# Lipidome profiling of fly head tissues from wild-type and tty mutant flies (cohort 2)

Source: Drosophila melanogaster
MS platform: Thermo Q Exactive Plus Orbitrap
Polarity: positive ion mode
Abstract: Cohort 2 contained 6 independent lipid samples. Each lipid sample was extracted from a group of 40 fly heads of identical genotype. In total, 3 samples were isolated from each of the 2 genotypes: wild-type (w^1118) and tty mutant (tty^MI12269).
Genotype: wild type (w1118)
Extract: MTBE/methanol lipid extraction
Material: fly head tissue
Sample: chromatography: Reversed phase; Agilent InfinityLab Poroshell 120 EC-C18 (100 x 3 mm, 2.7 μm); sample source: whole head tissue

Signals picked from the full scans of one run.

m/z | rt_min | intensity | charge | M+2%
550.491 | 14.22 | 2.7e6 | 1 | -
699.371 | 14.22 | 2.4e6 | - | -
725.396 | 14.22 | 1.4e6 | 1 | -
754.561 | 14.24 | 1.9e6 | 1 | -
758.220 | 14.24 | 1.8e6 | 1 | 45
1156.973 | 14.24 | 1.1e6 | 1 | -
589.479 | 14.25 | 1.4e7 | 1 | 7
702.320 | 14.25 | 6.5e6 | 1 | 5
772.584 | 14.25 | 3.3e6 | - | -
699.360 | 14.25 | 1.7e6 | - | -
311.258 | 14.25 | 1.3e6 | 1 | -
622.540 | 14.25 | 1.1e6 | - | -
1181.986 | 14.27 | 1.6e6 | 1 | 34
638.571 | 14.27 | 1.4e6 | - | -
610.540 | 14.28 | 4.5e7 | 1 | -
615.495 | 14.28 | 1.9e7 | 1 | -
757.592 | 14.28 | 5.3e6 | 1 | -
575.503 | 14.28 | 3.3e6 | 1 | 10
773.587 | 14.28 | 1.6e6 | - | -
756.589 | 14.31 | 1.2e7 | - | -
612.546 | 14.31 | 3.6e6 | - | -
617.501 | 14.31 | 1.6e6 | - | -
631.469 | 14.31 | 1.4e6 | 1 | -
605.584 | 14.33 | 3.4e6 | 1 | -
603.495 | 14.33 | 2.2e6 | - | -
778.571 | 14.33 | 1.9e6 | 1 | -
598.540 | 14.34 | 5.4e6 | 1 | 7
636.555 | 14.37 | 3.0e7 | 1 | 8
732.588 | 14.37 | 1.7e7 | 1 | 11
755.575 | 14.37 | 1.3e6 | - | -
641.510 | 14.39 | 1.6e7 | 1 | -
754.571 | 14.39 | 2.7e6 | - | -
643.517 | 14.42 | 1.6e6 | - | -
664.586 | 14.42 | 1.5e6 | 1 | -
832.239 | 14.42 | 1.4e6 | 1 | 53
735.436 | 14.42 | 1.4e6 | 1 | 8
758.604 | 14.45 | 1.8e7 | 1 | 12
780.586 | 14.45 | 3.5e6 | - | -
586.540 | 14.45 | 3.1e6 | - | -
594.581 | 14.45 | 3.1e6 | 1 | 11
624.555 | 14.45 | 2.2e6 | - | -
591.495 | 14.45 | 1.5e6 | 1 | 8
587.543 | 14.48 | 1.3e6 | 1 | -
640.587 | 14.49 | 2.0e6 | - | -
774.600 | 14.49 | 1.5e6 | - | -
633.485 | 14.49 | 1.4e6 | 1 | -
313.273 | 14.50 | 2.0e6 | - | -
725.396 | 14.51 | 9.4e7 | 1 | 5
612.556 | 14.51 | 5.4e7 | 1 | 9
617.510 | 14.51 | 2.2e7 | 1 | -
730.351 | 14.51 | 1.7e7 | 1 | 5
577.518 | 14.51 | 6.6e6 | 1 | 9
781.590 | 14.51 | 1.7e6 | - | -
746.325 | 14.51 | 1.5e6 | - | -
595.529 | 14.51 | 1.4e6 | 1 | -
682.633 | 14.52 | 1.4e6 | - | -
339.289 | 14.55 | 2.0e6 | - | -
619.517 | 14.55 | 2.0e6 | - | -
638.571 | 14.61 | 1.8e7 | 1 | 8
643.526 | 14.61 | 8.5e6 | - | -
603.535 | 14.61 | 1.2e6 | 1 | -
644.530 | 14.64 | 3.6e6 | - | -
626.571 | 14.64 | 3.0e6 | 1 | 9
760.621 | 14.67 | 1.7e6 | 1 | -
631.527 | 14.67 | 1.5e6 | - | -
548.503 | 14.70 | 5.5e6 | 1 | 8
763.467 | 14.70 | 1.7e6 | 1 | -
553.459 | 14.73 | 1.1e6 | - | -
753.428 | 14.80 | 1.2e8 | 1 | -
758.382 | 14.80 | 2.3e7 | 1 | 6
640.587 | 14.80 | 3.4e6 | 1 | 10
774.356 | 14.80 | 1.9e6 | 1 | 10
645.542 | 14.80 | 1.5e6 | 1 | -
756.425 | 14.80 | 1.4e6 | 1 | -
614.571 | 14.80 | 1.3e6 | 1 | -
755.432 | 14.83 | 8.1e6 | - | -
654.566 | 14.86 | 2.2e6 | - | -
680.582 | 14.90 | 1.9e6 | 1 | 9
668.582 | 14.96 | 2.2e6 | 1 | -
661.537 | 14.96 | 2.1e6 | - | -
791.499 | 14.96 | 1.5e6 | 1 | 8
656.582 | 14.99 | 8.4e6 | 1 | 9
706.597 | 15.02 | 1.5e6 | - | -
781.459 | 15.05 | 8.7e7 | 1 | -
786.413 | 15.05 | 1.5e7 | 1 | -
682.597 | 15.05 | 1.2e7 | 1 | 12
687.552 | 15.05 | 2.9e6 | 1 | -
694.597 | 15.05 | 2.8e6 | 1 | -
802.387 | 15.05 | 1.2e6 | - | -
784.457 | 15.05 | 1.1e6 | 1 | -
783.464 | 15.08 | 6.5e6 | - | -
670.597 | 15.08 | 1.8e6 | 1 | -
709.616 | 15.14 | 6.2e6 | 1 | 4
713.568 | 15.14 | 2.9e6 | 1 | 13
720.613 | 15.14 | 1.8e6 | 1 | -
708.613 | 15.16 | 1.3e7 | - | -
701.568 | 15.16 | 1.5e6 | - | -
696.613 | 15.19 | 7.4e6 | 1 | 11
744.591 | 15.20 | 1.8e6 | 1 | 16
690.572 | 15.20 | 1.7e6 | 1 | -
739.584 | 15.20 | 1.3e6 | 1 | 12
684.613 | 15.22 | 2.1e7 | 1 | 11
734.628 | 15.22 | 6.1e6 | 1 | 10
689.568 | 15.22 | 3.5e6 | - | -
754.691 | 15.22 | 1.9e6 | 1 | 15
727.583 | 15.25 | 1.2e6 | 1 | -
722.628 | 15.28 | 7.1e6 | 1 | -
809.489 | 15.28 | 5.0e7 | 1 | 8
711.632 | 15.28 | 1.4e7 | 1 | 4
814.444 | 15.28 | 6.9e6 | 1 | -
715.584 | 15.28 | 4.3e6 | 1 | -
768.707 | 15.28 | 1.6e6 | - | -
781.710 | 15.28 | 1.2e6 | - | -
710.628 | 15.31 | 2.8e7 | - | -
698.629 | 15.31 | 5.5e6 | 1 | 12
780.707 | 15.31 | 2.5e6 | - | -
760.644 | 15.31 | 1.4e6 | - | -
748.644 | 15.34 | 3.2e6 | 1 | -
736.644 | 15.37 | 2.8e7 | 1 | -
741.599 | 15.37 | 4.8e6 | 1 | 13
806.722 | 15.37 | 2.1e6 | - | -
794.722 | 15.37 | 1.8e6 | 1 | -
807.725 | 15.40 | 1.2e6 | - | -
767.615 | 15.41 | 2.9e6 | 1 | 14
726.650 | 15.41 | 1.5e6 | 1 | -
762.659 | 15.43 | 1.6e7 | 1 | -
724.644 | 15.43 | 1.1e7 | 1 | -
717.600 | 15.43 | 3.0e6 | 1 | 13
782.722 | 15.43 | 2.6e6 | 1 | -
820.737 | 15.43 | 1.8e6 | 1 | -
729.599 | 15.43 | 1.7e6 | - | -
712.644 | 15.47 | 2.4e7 | 1 | 12
750.659 | 15.47 | 1.1e7 | 1 | 11
788.675 | 15.47 | 6.1e6 | - | -
755.615 | 15.47 | 1.4e6 | 1 | 16
789.678 | 15.49 | 3.4e6 | - | -
797.741 | 15.49 | 1.1e6 | - | -
738.659 | 15.53 | 4.8e7 | 1 | 13
837.520 | 15.53 | 2.3e7 | 1 | 9
776.675 | 15.53 | 7.9e6 | 1 | -
743.615 | 15.53 | 5.1e6 | 1 | -
808.738 | 15.53 | 4.5e6 | 1 | 13
822.753 | 15.53 | 3.3e6 | - | -
842.476 | 15.53 | 2.6e6 | 1 | 9
796.738 | 15.53 | 2.1e6 | - | -
814.690 | 15.53 | 1.5e6 | 1 | -
765.678 | 15.56 | 3.0e7 | - | -
726.660 | 15.56 | 6.6e6 | 1 | 14
770.634 | 15.56 | 2.9e6 | 1 | 6
767.683 | 15.56 | 1.3e6 | - | -
764.675 | 15.59 | 5.6e7 | - | -
766.681 | 15.59 | 8.1e6 | - | -
823.756 | 15.59 | 2.0e6 | 1 | -
812.654 | 15.60 | 2.3e7 | 1 | -
769.630 | 15.60 | 5.8e6 | - | -
834.753 | 15.60 | 5.0e6 | 1 | -
817.609 | 15.60 | 3.8e6 | 1 | 24
849.772 | 15.60 | 2.1e6 | - | -
883.735 | 15.60 | 1.7e6 | 1 | -
803.694 | 15.60 | 1.5e6 | 1 | -
795.627 | 15.61 | 2.6e6 | 1 | 19
752.675 | 15.62 | 1.3e7 | 1 | -
814.660 | 15.62 | 4.4e6 | - | -
848.769 | 15.62 | 3.7e6 | - | -
882.732 | 15.62 | 2.5e6 | - | -
802.690 | 15.62 | 2.5e6 | - | -
896.748 | 15.62 | 1.2e6 | 1 | -
790.691 | 15.65 | 4.3e7 | 1 | -
795.646 | 15.65 | 4.7e6 | 1 | -
860.769 | 15.65 | 3.0e6 | 1 | -
874.784 | 15.65 | 2.1e6 | 1 | -
754.681 | 15.65 | 1.6e6 | - | -
757.631 | 15.65 | 1.4e6 | 1 | -
793.700 | 15.65 | 1.2e6 | 1 | -
816.706 | 15.68 | 1.6e7 | 1 | -
821.661 | 15.68 | 1.8e6 | 1 | 16
745.631 | 15.68 | 1.7e6 | 1 | -
783.646 | 15.68 | 1.6e6 | 1 | 16
810.753 | 15.71 | 2.1e6 | - | -
778.691 | 15.72 | 1.8e7 | 1 | 14
740.675 | 15.72 | 1.8e7 | 1 | 14
766.691 | 15.74 | 7.5e7 | 1 | -
865.552 | 15.74 | 9.0e6 | 1 | 8
771.646 | 15.74 | 6.2e6 | 1 | -
837.772 | 15.74 | 4.7e6 | 1 | 5
842.722 | 15.74 | 3.7e6 | 1 | -
769.700 | 15.74 | 1.9e6 | - | -
806.712 | 15.74 | 1.5e6 | 1 | -
811.757 | 15.74 | 1.2e6 | 1 | -
768.697 | 15.78 | 1.1e7 | - | -
804.706 | 15.78 | 1.0e7 | 1 | -
836.769 | 15.78 | 7.8e6 | - | -
824.769 | 15.78 | 1.6e6 | - | -
792.706 | 15.81 | 9.8e7 | 1 | -
862.784 | 15.81 | 9.5e6 | 1 | -
797.661 | 15.81 | 7.2e6 | 1 | -
850.784 | 15.81 | 5.9e6 | 1 | 20
754.691 | 15.81 | 3.9e6 | 1 | -
876.800 | 15.84 | 6.9e6 | 1 | -
799.668 | 15.84 | 1.2e6 | - | -
